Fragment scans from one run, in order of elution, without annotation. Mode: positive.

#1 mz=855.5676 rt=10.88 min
184.076:26 251.089:7 271.190:6 293.174:6 331.163:6 332.182:8 340.152:10 341.219:9 342.224:6 360.183:10 369.216:14 379.165:7 387.225:13 388.260:8 391.194:6 398.211:7 415.224:20 421.254:20 433.236:16 477.314:16 516.327:13 563.376:6 691.437:8 795.561:6 852.655:8 853.569:8 853.655:7 855.569:100

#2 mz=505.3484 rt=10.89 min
145.101:9 169.052:20 199.140:9 211.063:8 227.175:12 243.131:13 283.112:12 395.240:13 437.235:9 437.889:9 463.359:6 502.390:16 502.468:7 503.329:8 503.367:9 503.414:10 503.525:11 505.349:100

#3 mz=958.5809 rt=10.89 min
232.129:5 352.187:9 358.169:7 362.174:5 370.210:7 380.182:8 381.128:5 381.189:5 398.196:9 416.207:14 434.218:10 435.224:5 469.261:5 551.347:5 594.335:6 605.405:11 606.409:6 705.460:7 839.544:5 840.554:5 842.515:6 878.621:5 898.567:15 899.581:22 900.600:11 955.635:16 956.618:5 958.587:100

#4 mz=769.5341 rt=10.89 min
184.074:91 185.077:11 253.068:9 270.154:11 286.143:10 288.159:16 306.166:17 314.140:14 332.154:19 334.164:30 335.175:9 335.214:10 352.178:13 361.230:10 421.256:25 422.264:9 430.291:28 477.318:14 597.385:12 602.360:12 605.401:18 712.484:22 713.481:10 714.495:36 765.542:16 766.562:24 767.569:19 769.531:100

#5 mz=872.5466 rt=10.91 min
280.172:2 310.180:3 317.182:4 321.176:3 326.176:7 327.179:4 344.185:13 349.175:3 354.169:5 372.178:16 373.182:6 390.192:23 391.194:3 446.254:3 619.430:2 641.390:2 700.398:5 701.421:2 752.501:3 753.527:2 760.426:4 791.581:3 812.531:17 813.544:13 814.550:6 869.585:3 870.592:3 872.548:100

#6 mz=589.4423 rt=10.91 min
127.038:3 149.134:2 156.075:3 159.112:2 179.068:2 184.081:2 193.053:3 209.071:2 226.082:3 228.080:2 240.273:2 361.355:1 419.241:2 433.253:2 437.348:1 463.305:3 531.362:2 556.519:2 570.441:2 571.465:2 585.554:2 586.520:3 586.576:3 587.413:3 587.457:2 587.475:2 587.490:2 589.444:100

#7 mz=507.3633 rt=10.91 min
211.062:3 214.063:5 350.825:4 379.794:3 395.225:4 395.255:4 402.259:5 452.982:5 458.902:5 504.541:3 504.946:5 505.356:12 505.501:4 507.363:100

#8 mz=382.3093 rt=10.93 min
120.078:8 135.083:5 147.076:8 166.121:19 170.104:5 186.131:6 187.145:8 193.144:5 206.154:19 270.182:5 297.108:8 313.237:8 318.756:8 321.319:6 364.393:11 371.288:7 380.346:6 382.312:100

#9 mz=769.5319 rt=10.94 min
131.080:7 184.074:43 286.140:7 296.130:7 304.153:7 306.155:8 309.135:7 317.224:11 332.147:11 334.165:11 347.168:7 369.209:7 389.204:7 415.224:7 421.256:29 477.316:18 486.359:13 551.371:8 602.438:7 605.404:14 606.405:8 652.446:10 709.524:8 712.476:12 714.484:10 766.562:11 767.575:15 769.533:100

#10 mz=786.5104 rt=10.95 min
184.074:6 254.155:3 272.166:3 282.150:4 284.167:2 300.159:9 318.171:6 319.172:2 323.162:2 328.155:6 346.167:13 347.167:3 364.176:4 365.184:1 374.235:2 442.216:2 502.238:2 554.348:3 614.366:7 615.376:4 666.470:3 667.469:2 674.388:3 705.540:2 726.492:12 727.506:6 728.516:3 786.513:100

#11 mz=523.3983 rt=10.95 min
105.071:13 116.926:6 133.065:23 137.060:5 151.075:6 161.060:20 163.075:7 179.073:22 180.069:6 189.056:18 191.140:6 204.160:6 205.164:6 207.065:36 207.177:13 225.077:100 226.080:17 251.150:11 270.275:8 271.156:6 281.140:16 299.147:25 300.149:11 331.254:6 337.193:5 411.274:20 520.397:19 521.381:47

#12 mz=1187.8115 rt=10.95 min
602.439:6 605.403:100 606.406:32 607.409:10

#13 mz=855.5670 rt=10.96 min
184.075:11 208.130:16 271.186:31 341.222:19 342.220:22 360.182:10 369.221:21 387.224:25 415.222:44 416.225:11 421.257:36 433.234:23 459.252:11 477.319:20 507.281:12 516.322:18 572.403:11 691.439:13 692.452:21 787.515:11 791.572:16 793.572:11 795.546:14 796.555:11 851.649:10 852.574:11 853.664:14 855.568:100

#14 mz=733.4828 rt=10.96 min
163.077:6 181.051:10 184.073:31 185.078:5 253.070:20 271.080:5 279.090:6 297.097:7 331.735:5 339.290:7 383.208:13 449.206:16 450.212:6 495.334:5 561.339:24 563.531:8 607.461:6 619.395:7 621.361:6 622.382:7 673.463:6 674.476:10 714.576:11 715.582:6 730.528:15 731.402:5 731.535:18 733.485:100

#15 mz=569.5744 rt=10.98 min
131.087:4 145.111:2 152.080:2 174.132:2 175.107:3 176.151:2 177.124:3 292.304:2 311.314:2 329.296:3 331.309:3 350.225:4 438.797:2 442.111:2 515.408:2 538.501:2 542.386:2 550.480:2 552.495:2 553.532:2 554.462:2 566.420:8 566.540:3 567.304:3 567.425:15 567.559:6 567.629:2 569.576:100

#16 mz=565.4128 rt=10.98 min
131.082:9 147.115:8 215.179:7 279.279:10 282.184:10 282.279:8 295.213:10 302.245:8 316.184:8 320.235:8 322.229:8 329.300:10 330.296:7 331.310:7 337.226:16 387.351:8 429.289:7 455.327:8 545.443:12 546.512:8 547.410:8 547.468:10 549.500:7 562.410:7 562.520:7 563.444:13 563.511:11 565.415:100

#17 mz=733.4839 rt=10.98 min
152.058:7 181.052:8 184.074:22 235.060:6 235.092:8 253.069:8 271.081:11 279.087:8 297.092:5 325.279:6 383.205:7 449.214:16 492.332:6 495.338:6 521.306:6 561.342:26 562.342:13 604.459:11 618.397:8 621.357:13 622.364:7 673.460:8 675.468:6 714.587:14 715.588:6 730.521:22 731.522:14 733.485:100

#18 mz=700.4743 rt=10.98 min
228.137:5 246.149:4 256.136:7 261.112:3 265.109:2 274.145:10 284.130:2 285.100:3 292.156:5 300.159:3 302.137:8 303.144:3 317.172:3 318.172:3 320.152:23 321.153:5 364.178:2 416.204:5 420.239:3 472.269:2 528.330:11 529.331:5 588.349:9 589.356:3 640.457:11 641.458:7 697.515:4 700.477:100

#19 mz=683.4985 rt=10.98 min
232.131:9 251.094:8 260.138:9 262.144:13 288.127:10 306.201:9 308.149:28 335.223:18 336.224:8 389.207:8 391.282:16 402.190:10 407.240:16 431.251:8 486.361:10 514.318:12 516.327:17 519.368:45 520.373:27 571.375:10 574.333:11 609.441:11 626.437:25 628.463:21 642.370:8 680.610:13 681.588:10 683.499:100

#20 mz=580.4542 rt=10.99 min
135.079:10 150.093:13 151.076:13 163.112:14 179.071:19 190.123:24 192.139:12 207.066:70 218.117:15 220.097:14 225.077:100 236.128:11 262.111:13 264.123:82 265.126:13 280.124:12 281.138:36 282.134:24 283.133:13 299.148:26 337.200:27 338.196:34 355.212:11 411.276:28 467.340:13 523.397:15 577.512:11 578.544:13

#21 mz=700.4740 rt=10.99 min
228.139:3 229.127:1 230.153:1 246.150:4 256.134:4 257.136:2 261.111:5 265.108:2 274.144:5 284.131:1 285.094:1 292.157:4 302.140:8 317.172:2 320.151:22 321.154:6 416.205:4 417.206:1 528.331:11 529.332:4 584.397:2 588.353:7 589.354:1 640.456:12 641.457:6 642.458:2 697.512:1 700.477:100

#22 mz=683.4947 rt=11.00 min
207.136:5 256.139:6 262.146:12 266.120:6 279.153:6 302.144:5 308.153:5 320.145:10 322.159:8 335.058:6 335.219:22 336.224:7 339.179:6 391.280:16 407.236:8 487.305:6 514.310:18 519.363:51 520.369:19 521.382:12 576.340:6 626.432:11 627.442:12 628.445:6 680.469:8 681.478:10 681.576:6 683.497:100

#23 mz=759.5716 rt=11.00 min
184.073:32 185.071:5 186.073:5 229.091:4 255.137:5 272.169:4 274.149:5 282.160:4 300.157:11 317.224:7 318.168:6 335.280:4 346.164:22 364.178:7 420.237:18 462.242:6 506.360:5 517.308:4 535.325:6 592.379:7 605.413:4 647.444:14 648.455:9 649.437:4 704.517:4 744.533:4 756.594:4 759.574:100

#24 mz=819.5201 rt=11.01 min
184.073:27 259.097:9 277.104:10 305.099:11 328.154:15 331.106:10 346.160:20 364.182:10 420.233:16 475.225:10 587.352:16 588.362:12 589.375:8 592.298:9 644.411:25 647.371:26 648.372:19 659.513:11 685.448:8 699.476:13 756.528:15 759.502:20 760.506:30 815.558:10 816.561:82 817.562:48 817.676:11 819.522:100

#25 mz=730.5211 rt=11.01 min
152.057:16 184.074:69 189.092:14 207.101:20 233.082:31 235.098:17 251.095:16 261.074:20 279.087:61 297.098:34 337.091:15 449.214:73 450.218:18 539.352:19 561.342:100 562.344:31 604.455:23 618.395:24 621.363:29 622.362:19 673.460:52 674.474:15 714.576:17 715.573:13 727.486:13 727.573:17 728.519:16 730.523:92

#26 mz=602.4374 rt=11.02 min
151.076:2 161.060:4 179.071:6 207.066:16 208.070:2 225.076:30 226.079:2 281.138:3 321.133:2 360.179:3 376.176:3 378.187:7 381.153:3 411.274:4 433.257:10 434.259:2 488.302:3 490.315:23 491.317:9 493.277:9 494.281:3 523.396:2 545.379:8 546.376:3 599.579:2 600.424:13 600.585:2 602.440:100

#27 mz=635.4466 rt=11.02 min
121.076:5 131.084:4 185.134:4 310.249:4 323.249:5 409.182:8 411.200:4 449.383:4 505.317:3 521.311:27 522.316:8 523.322:13 524.314:5 619.443:3 633.433:86 633.574:13 635.446:100

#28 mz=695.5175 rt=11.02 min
165.056:8 228.139:14 229.121:11 246.149:33 256.135:44 257.137:10 274.145:34 284.128:12 292.155:22 302.139:42 317.173:12 320.150:100 321.154:9 376.211:11 394.223:21 395.226:8 416.206:21 506.347:40 528.329:45 584.392:7 588.346:24 618.469:13 640.453:62 691.434:8 692.450:13 692.508:10 693.458:9 695.514:7

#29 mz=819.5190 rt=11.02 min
146.118:8 184.075:16 259.104:8 274.136:6 277.111:9 305.102:12 323.113:8 364.172:6 374.191:7 535.246:9 587.355:14 588.348:6 647.377:21 648.381:6 699.478:9 704.431:6 704.514:7 705.438:6 707.396:6 756.543:16 759.505:15 760.499:6 815.559:9 816.559:38 817.475:7 817.560:28 817.638:7 819.524:100

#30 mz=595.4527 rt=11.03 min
147.081:3 161.095:3 190.121:6 223.065:6 248.054:3 255.156:5 262.108:5 264.127:6 282.133:3 299.065:6 300.236:3 304.115:3 313.201:5 336.173:6 338.193:8 350.123:4 355.068:4 357.323:3 360.180:4 361.184:4 406.189:4 575.453:4 578.457:4 592.380:9 593.383:8 593.468:4 593.558:6 595.454:100

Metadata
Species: Tunicata
Acquired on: Bruker Maxis qTOF
Preparation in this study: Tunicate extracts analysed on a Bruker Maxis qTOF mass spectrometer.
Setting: South Africa marine collection
Method: Bruker Maxis qTOF
Material: tunicate extract
Dataset: South African Tunicate Collection
